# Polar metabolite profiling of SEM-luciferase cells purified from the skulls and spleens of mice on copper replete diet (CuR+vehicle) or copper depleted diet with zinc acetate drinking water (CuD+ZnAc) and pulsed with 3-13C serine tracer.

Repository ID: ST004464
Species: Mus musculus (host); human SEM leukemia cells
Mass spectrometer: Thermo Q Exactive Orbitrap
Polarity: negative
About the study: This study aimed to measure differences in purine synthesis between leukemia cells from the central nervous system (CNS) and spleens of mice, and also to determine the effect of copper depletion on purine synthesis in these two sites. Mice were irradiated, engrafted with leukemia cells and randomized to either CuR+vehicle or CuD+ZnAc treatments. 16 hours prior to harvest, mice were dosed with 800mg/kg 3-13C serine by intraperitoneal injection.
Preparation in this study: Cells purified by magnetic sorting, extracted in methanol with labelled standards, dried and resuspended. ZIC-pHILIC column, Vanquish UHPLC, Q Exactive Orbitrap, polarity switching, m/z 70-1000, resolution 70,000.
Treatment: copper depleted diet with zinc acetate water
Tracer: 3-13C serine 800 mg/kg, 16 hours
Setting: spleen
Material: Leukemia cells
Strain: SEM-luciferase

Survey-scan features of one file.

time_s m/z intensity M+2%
260 395.175 3.9e6 -
262 790.943 9.1e8 -
262 306.986 7.4e8 -
262 792.941 2.0e8 -
262 308.982 6.5e7 -
263 276.988 4.3e7 -
263 258.093 6.4e6 -
263 236.969 4.1e6 -
263 232.986 3.8e6 -
265 202.987 4.3e6 -
266 169.992 2.2e8 -
266 139.990 3.7e7 -
266 257.964 1.4e7 -
266 153.992 8.3e6 -
266 91.717 3.7e6 -
267 110.991 1.3e8 -
267 201.002 1.1e7 -
267 228.997 7.8e6 -
267 206.990 6.6e6 -
267 153.993 6.5e6 -
267 257.872 6.0e6 -
267 120.999 4.0e6 -
267 262.984 3.7e6 -
268 107.991 1.6e7 -
268 275.973 9.1e6 -
268 226.010 6.5e6 -
268 138.992 4.1e6 -
268 258.090 3.9e6 -
268 109.983 3.7e6 -
268 189.979 3.6e6 -
270 812.924 1.2e7 -
270 188.984 4.9e6 -
271 228.013 3.3e7 -
271 199.983 1.2e7 -
271 154.997 3.9e6 -
271 126.986 3.7e6 -
272 269.039 1.3e7 -
272 272.003 1.2e7 -
272 184.961 7.6e6 -
272 257.870 4.6e6 -
274 258.004 3.7e6 -
278 325.185 7.9e6 -
278 148.994 7.1e6 -
278 311.169 6.0e6 -
278 181.992 5.9e6 -
278 339.201 4.6e6 -
278 427.941 4.2e6 -
279 89.025 1.0e7 -
280 147.030 7.7e6 -
282 130.088 1.9e7 -
282 416.948 8.8e6 -
283 426.938 2.3e7 -
283 137.105 8.3e6 -
283 147.030 7.8e6 -
286 178.992 1.6e7 -
286 89.025 1.1e7 -
286 908.022 4.5e6 -
287 129.020 9.8e6 -
292 138.020 1.1e7 -
297 110.991 3.1e7 -
298 139.989 8.4e6 -
298 148.044 4.1e6 -
301 89.025 1.1e7 -
301 203.083 6.3e6 -
305 110.991 2.6e7 -
310 139.989 6.8e6 -
311 758.971 1.0e7 -
317 177.041 9.8e6 -
319 112.988 6.0e6 -
320 111.009 8.9e6 -
322 99.009 1.0e7 -
324 112.988 1.1e7 -
326 129.020 4.4e7 -
326 85.030 4.8e6 -
328 142.999 3.4e7 -
328 226.997 3.6e6 -
329 129.020 4.9e7 1
329 173.009 4.0e7 -
329 233.031 2.4e7 3
329 112.988 1.6e7 -
329 111.009 1.6e7 -
329 586.994 1.0e7 -
329 190.036 1.0e7 -
329 102.020 4.3e6 -
330 85.030 6.3e6 -
330 347.027 6.1e6 -
333 362.994 2.0e7 -
333 99.009 1.4e7 -
333 391.034 1.4e7 -
333 145.014 8.4e6 -
334 275.014 1.6e7 -
334 147.030 1.2e7 -
334 409.044 5.3e6 -
335 759.974 3.6e6 -
339 116.072 7.5e6 -
340 99.009 1.1e7 -
347 330.048 4.9e6 -
349 116.072 1.9e7 -
352 116.072 2.1e7 -
355 122.086 3.9e6 -
356 141.017 3.7e6 -
362 114.056 2.3e7 -
363 275.022 4.0e6 -
364 75.009 1.2e7 -
364 128.036 8.4e6 -
364 119.035 4.5e6 -
366 364.992 1.5e8 8
366 391.034 1.4e7 3
366 146.046 5.4e6 -
366 390.038 3.6e6 -
367 173.009 3.5e7 -
367 321.002 6.6e6 9
367 518.964 6.3e6 16
369 274.001 2.1e7 14
369 101.025 6.7e6 -
369 230.011 6.3e6 10
369 123.999 5.6e6 4
370 383.048 7.1e6 4
370 289.030 5.5e6 -
371 191.020 5.3e7 2
371 129.020 4.8e7 1
371 333.020 1.1e7 10
371 138.986 1.1e7 -
371 303.037 8.8e6 -
371 181.992 8.6e6 -
371 461.076 8.5e6 5
371 99.009 6.0e6 -
371 138.002 4.4e6 -
372 111.009 8.2e6 -
372 242.029 5.9e6 -
373 261.062 1.6e8 2
373 85.030 3.8e6 -
373 201.041 3.7e6 -
374 171.030 2.9e7 1
374 180.067 2.5e7 -
374 305.033 6.6e6 -
375 105.019 4.8e7 -
375 375.075 5.2e6 -
375 130.015 4.0e6 -
377 219.032 6.3e6 -
378 190.094 9.5e6 -
379 138.986 1.5e7 -
381 94.981 8.3e6 -
382 323.063 1.1e7 4
385 147.030 1.8e7 -
385 259.046 5.7e6 -
396 190.036 2.1e7 -
396 130.015 1.7e7 -
402 325.185 1.5e7 4
402 311.169 1.3e7 4
402 339.201 8.7e6 4
402 255.233 6.9e6 -
402 426.938 5.7e6 -
402 283.265 3.9e6 -
403 103.004 4.0e6 -
404 167.021 1.1e7 -
405 106.996 5.0e6 -
408 355.053 4.9e6 -
409 363.039 8.7e6 -
410 195.051 1.3e7 -
410 198.990 5.7e6 -
411 173.009 3.9e7 -
412 337.059 9.6e6 -
412 339.075 3.8e6 -
416 163.025 1.3e8 -
416 307.049 5.7e7 2
416 165.041 4.9e7 1
416 335.044 4.5e7 -
416 103.004 3.4e7 -
416 245.044 2.1e7 -
416 316.992 1.7e7 2
416 306.052 1.4e7 -
416 94.981 1.2e7 -
416 130.015 1.1e7 -
416 334.047 1.1e7 -
416 320.999 8.2e6 -
417 135.030 2.6e8 1
417 197.987 7.5e7 -
418 279.053 6.0e7 2
418 309.064 1.3e7 -
419 278.057 1.6e7 -
419 136.033 1.1e7 -
422 154.999 4.9e6 -
425 129.020 2.0e7 -
426 94.981 1.1e7 -
426 289.996 1.0e7 -
432 154.015 6.8e6 -
437 309.047 7.9e6 -
437 281.052 6.1e6 -
438 319.049 4.7e6 -
439 145.009 5.6e6 -
439 289.038 4.0e6 -
439 339.058 3.7e6 -
441 337.042 5.0e6 -
441 71.014 3.9e6 -
442 96.970 1.1e7 -
442 321.048 3.8e6 -
447 145.022 4.7e6 -
447 144.007 4.0e6 -
448 255.048 2.9e7 15
